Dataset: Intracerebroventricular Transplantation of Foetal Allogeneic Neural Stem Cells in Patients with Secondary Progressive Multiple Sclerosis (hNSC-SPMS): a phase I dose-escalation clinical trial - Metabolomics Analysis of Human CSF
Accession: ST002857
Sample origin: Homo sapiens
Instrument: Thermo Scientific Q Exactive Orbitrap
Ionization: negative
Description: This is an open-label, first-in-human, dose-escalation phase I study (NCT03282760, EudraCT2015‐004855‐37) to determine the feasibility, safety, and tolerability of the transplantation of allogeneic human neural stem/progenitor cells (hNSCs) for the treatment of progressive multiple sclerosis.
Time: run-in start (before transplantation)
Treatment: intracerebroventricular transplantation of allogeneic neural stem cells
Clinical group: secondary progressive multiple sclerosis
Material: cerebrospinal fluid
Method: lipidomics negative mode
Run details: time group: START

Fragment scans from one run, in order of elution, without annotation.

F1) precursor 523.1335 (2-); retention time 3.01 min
89.041 614
282.995 98
284.994 105
340.982 389
341.983 225
342.981 999
400.967 180
417.000 335
433.032 537
507.050 169

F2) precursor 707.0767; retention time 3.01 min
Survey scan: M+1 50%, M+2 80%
74.008 93
126.960 110
227.887 123
302.861 119
353.225 117
359.181 148
435.793 123
491.001 999

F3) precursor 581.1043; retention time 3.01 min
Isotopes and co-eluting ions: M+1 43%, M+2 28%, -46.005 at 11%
89.041 385
282.995 187
340.983 958
342.961 115
398.970 154
415.001 206
431.032 527
449.044 102
491.001 460
521.084 999

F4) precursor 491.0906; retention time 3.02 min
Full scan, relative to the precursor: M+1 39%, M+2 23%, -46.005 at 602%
78.069 94
171.217 105
268.945 608
340.983 195
342.961 774
358.992 689
377.005 304
401.042 231
449.046 999
491.091 474

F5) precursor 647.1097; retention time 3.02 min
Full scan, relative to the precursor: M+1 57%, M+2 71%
57.062 61
89.042 135
173.904 96
242.911 87
340.982 476
389.448 86
414.999 136
431.033 190
521.083 999
569.096 81

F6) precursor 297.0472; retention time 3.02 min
149.009 708
223.029 44
264.985 389
281.016 270
282.996 62
297.047 999

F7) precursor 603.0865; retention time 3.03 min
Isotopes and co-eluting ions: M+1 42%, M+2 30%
58.971 219
60.009 222
62.059 231
89.042 355
186.794 261
340.984 538
431.030 355
521.083 999
584.183 261

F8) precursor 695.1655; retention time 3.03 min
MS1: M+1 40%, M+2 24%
83.024 999
163.115 106
168.980 109
174.203 106
273.050 106
438.398 149

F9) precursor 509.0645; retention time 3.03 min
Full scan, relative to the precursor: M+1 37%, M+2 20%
59.013 144
211.013 174
231.821 152
268.943 501
342.962 677
358.994 500
367.830 182
449.045 999

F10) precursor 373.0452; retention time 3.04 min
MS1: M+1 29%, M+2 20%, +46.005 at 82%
89.042 332
91.021 868
149.008 118
208.975 117
223.029 109
225.007 334
266.965 169
282.995 999
357.015 772
373.045 340

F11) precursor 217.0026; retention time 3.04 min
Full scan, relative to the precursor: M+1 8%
59.012 999
174.992 427
217.002 144

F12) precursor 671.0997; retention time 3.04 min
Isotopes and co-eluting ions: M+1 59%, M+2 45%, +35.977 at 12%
491.000 999
